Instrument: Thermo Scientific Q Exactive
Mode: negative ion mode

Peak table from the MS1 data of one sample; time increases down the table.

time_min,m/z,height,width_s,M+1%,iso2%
7.34,240.099,5.8e5,6,10,-
7.34,153.868,4.0e5,11,-,-
7.34,71.013,3.7e5,51,-,-
7.34,155.865,3.0e5,11,-,-
7.34,191.019,2.5e5,9,-,-
7.34,294.032,2.2e5,9,-,-
7.34,149.045,2.1e5,22,-,-
7.34,148.040,2.1e5,16,-,-
7.34,194.046,1.7e5,8,-,-
7.34,172.842,1.6e5,7,-,-
7.34,230.025,1.5e5,8,-,-
7.34,327.993,1.5e5,6,-,-
7.34,186.924,1.5e5,5,-,-
7.34,110.025,1.1e5,16,-,-
7.34,180.078,1.0e5,6,-,-
7.35,208.986,8.2e5,12,8,34
7.35,226.012,6.0e5,12,-,-
7.35,273.066,6.0e5,9,-,-
7.35,224.067,5.2e5,7,-,-
7.35,309.043,4.9e5,8,-,-
7.35,228.028,4.5e5,9,-,-
7.35,258.055,3.8e5,9,-,-
7.35,228.009,2.5e5,12,-,-
7.35,307.061,2.3e5,11,-,-
7.35,173.009,2.2e5,13,-,-
7.35,192.030,1.8e5,7,-,-
7.35,311.040,1.8e5,8,-,-
7.35,175.001,1.8e5,27,-,-
7.35,150.056,1.8e5,14,-,-
7.35,152.883,1.6e5,15,-,-
7.35,166.051,1.6e5,27,-,-
7.35,197.043,1.4e5,5,-,-
7.36,135.895,3.4e5,16,-,-
7.36,99.009,2.3e5,103,-,-
7.36,253.031,1.8e5,32,-,-
7.36,200.023,1.2e5,7,-,-
7.36,129.019,4.1e5,23,-,-
7.36,111.009,1.9e5,20,-,-
7.36,150.886,1.7e5,16,-,-
7.36,132.900,1.6e5,16,-,-
7.37,177.040,7.2e5,23,9,-
7.37,126.905,4.8e5,104,-,-
7.37,228.000,2.8e5,8,-,-
7.37,268.801,1.5e5,14,-,-
7.37,137.892,1.2e5,16,-,-
7.37,112.988,1.2e5,11,-,-
7.37,240.036,9.2e5,32,8,4
7.37,227.201,1.6e5,337,-,-
7.38,236.004,2.1e5,38,-,-
7.38,255.047,1.4e5,17,-,-
7.38,210.842,1.0e5,13,-,-
7.38,87.045,8.4e5,162,-,-
7.38,146.025,1.7e5,69,-,-
7.38,174.839,1.2e5,7,-,-
7.39,121.944,2.8e5,46,-,-
7.39,95.025,2.1e5,268,-,-
7.39,74.962,1.1e5,35,-,-
7.40,115.076,8.4e5,334,-,-
7.40,237.061,4.7e5,21,-,-
7.40,336.062,1.3e5,10,-,-
7.40,321.051,1.1e5,9,-,-
7.40,152.035,1.6e5,335,-,-
7.41,157.123,8.4e5,336,-,-
7.41,72.009,2.8e5,87,-,-
7.41,96.962,1.3e5,15,-,-
7.41,255.233,6.2e5,192,15,-
7.41,131.035,3.5e5,25,-,-
7.42,113.024,3.8e5,25,-,-
7.42,94.965,4.2e5,27,-,-
7.42,140.963,1.1e5,9,-,-
7.43,86.025,2.5e5,89,-,-
7.43,121.031,1.7e5,10,-,-
7.43,96.009,1.0e5,161,-,-
7.44,129.092,3.8e5,227,-,-
7.44,141.071,1.1e5,2,-,-
7.45,87.009,6.0e5,88,-,-
7.45,303.083,3.9e5,14,-,-
7.45,283.264,2.6e5,191,-,-
7.45,179.038,7.9e5,116,-,-
7.45,266.089,3.5e5,16,-,-
7.45,115.007,2.5e5,241,-,-
7.46,143.108,6.6e5,338,-,-
7.46,232.975,1.4e5,6,-,-
7.47,187.861,6.0e5,8,-,-
7.47,201.802,5.3e5,14,-,-
7.47,189.858,3.9e5,8,-,-
7.47,193.815,2.5e5,14,-,-
7.47,303.146,3.4e5,13,-,-
7.47,199.170,3.3e5,336,-,-
7.47,105.046,1.5e5,22,-,-
7.47,107.036,1.4e5,18,-,-
7.48,138.020,4.9e5,82,-,-
7.48,83.025,4.2e5,49,-,-
7.48,135.051,3.4e5,202,-,-
7.48,82.030,1.2e5,20,-,-
7.48,185.154,1.2e5,339,-,-
7.49,254.015,8.1e5,60,8,-
7.50,171.139,4.6e5,335,-,-
7.50,141.070,1.2e5,3,-,-
7.51,267.090,1.1e5,76,-,-
7.52,141.868,1.3e5,9,-,-
7.52,330.089,1.2e5,16,-,-
7.52,118.041,1.2e5,87,-,-
7.53,255.822,1.1e5,10,-,-
7.53,257.819,1.1e5,10,-,-
7.53,319.140,2.1e5,17,-,-
7.54,265.075,2.1e5,167,-,-
7.55,119.947,7.4e5,51,-,-
7.55,141.070,1.4e5,23,-,-
7.58,139.984,2.3e5,17,-,-
7.58,140.962,1.3e5,10,-,-
7.59,141.072,1.3e5,19,-,-
7.63,632.301,1.2e5,14,-,-
7.69,130.051,3.4e5,19,-,-
7.73,111.020,3.0e5,51,-,-
7.74,104.043,2.6e5,22,-,-
7.75,193.013,1.3e5,12,-,-
7.75,114.031,2.7e5,14,-,-
7.75,97.004,1.7e5,15,-,-
7.78,214.995,1.3e5,15,-,-
7.78,220.032,2.6e5,14,-,-
7.78,307.112,2.4e5,29,-,-
7.78,198.892,1.1e5,37,-,-
7.79,242.014,1.0e5,13,-,-
7.84,176.984,1.2e5,52,-,-
7.84,155.010,2.9e5,28,8,-
7.88,140.963,1.5e5,4,-,-
7.91,141.070,1.5e5,4,-,-
7.96,225.911,1.2e5,63,-,-
8.00,180.926,1.3e5,54,-,-
8.01,141.072,1.5e5,13,-,-
8.12,140.964,1.6e5,5,-,-
8.13,151.026,4.7e5,12,-,-
8.13,254.080,2.3e5,14,-,-
8.15,300.106,1.3e5,15,-,-
8.16,214.022,1.4e5,10,-,-
8.16,146.082,1.2e5,15,-,-
8.17,282.102,1.9e5,15,-,-
8.17,141.070,1.7e5,7,-,-
8.22,140.963,1.7e5,3,-,-
8.24,141.072,1.5e5,3,-,-
8.24,303.081,1.4e5,15,-,-
8.25,162.042,4.8e5,21,-,-
8.32,141.071,1.8e5,9,-,-
8.38,140.964,1.8e5,8,-,-
8.42,267.073,1.9e5,20,13,-
8.47,140.962,1.8e5,3,-,-
8.49,137.036,2.1e5,21,-,-
8.50,223.020,2.8e5,65,-,-
8.50,127.001,2.5e5,90,-,-
8.54,160.061,4.2e5,15,-,-
8.56,141.072,1.7e5,4,-,-
8.58,236.971,1.1e5,52,-,-
8.59,130.051,5.4e5,15,-,-
8.59,349.080,5.0e5,12,17,-
8.60,116.035,5.9e5,15,-,-
8.61,147.045,7.4e5,9,-,-
8.61,164.003,2.0e5,3,-,-
8.62,164.138,2.2e5,3,10,-
8.62,141.070,1.9e5,4,-,-
8.63,74.024,1.4e5,24,-,-
8.65,285.085,1.4e5,19,18,-
8.65,116.051,1.7e5,19,-,-
8.67,164.004,2.7e5,4,10,-
8.67,140.963,2.0e5,5,-,-
8.67,164.137,1.4e5,4,-,-
8.69,158.061,2.3e5,20,-,-
8.70,165.069,1.4e5,22,-,-
8.70,100.004,2.6e5,143,-,-
8.71,204.064,1.6e5,29,-,-
8.71,340.033,1.5e5,18,-,-
8.72,246.074,6.1e5,20,14,-
8.74,166.075,1.3e5,24,-,-
8.75,234.975,2.5e5,64,-,-
8.75,88.004,1.8e5,206,-,-
8.76,140.964,2.0e5,7,-,-
8.78,141.069,1.7e5,2,-,-
8.78,164.002,2.1e5,2,-,-
8.78,140.962,1.6e5,2,-,-
8.79,141.071,2.0e5,5,-,-
8.79,143.021,2.2e5,182,-,-
8.84,164.003,2.0e5,4,-,-
8.84,140.962,1.6e5,9,-,-
8.86,350.109,2.2e5,10,18,-
8.86,144.030,2.7e5,19,-,-
8.86,213.012,1.3e5,9,-,-
8.88,150.017,1.1e5,9,-,-
8.89,527.133,2.5e5,10,27,-
8.89,359.026,1.2e5,9,-,-
8.89,146.046,7.5e5,8,-,-
8.89,72.009,2.7e5,22,-,-
8.89,185.022,1.4e5,9,-,-
8.90,147.045,5.8e5,10,-,-
8.90,322.069,1.7e5,8,-,-
8.90,199.037,7.4e5,8,6,-
8.90,164.140,1.6e5,9,-,-
8.90,279.094,1.1e5,7,-,-
8.91,305.045,6.2e5,7,-,-
8.91,231.098,4.9e5,7,11,-
8.91,105.019,2.6e5,9,-,-
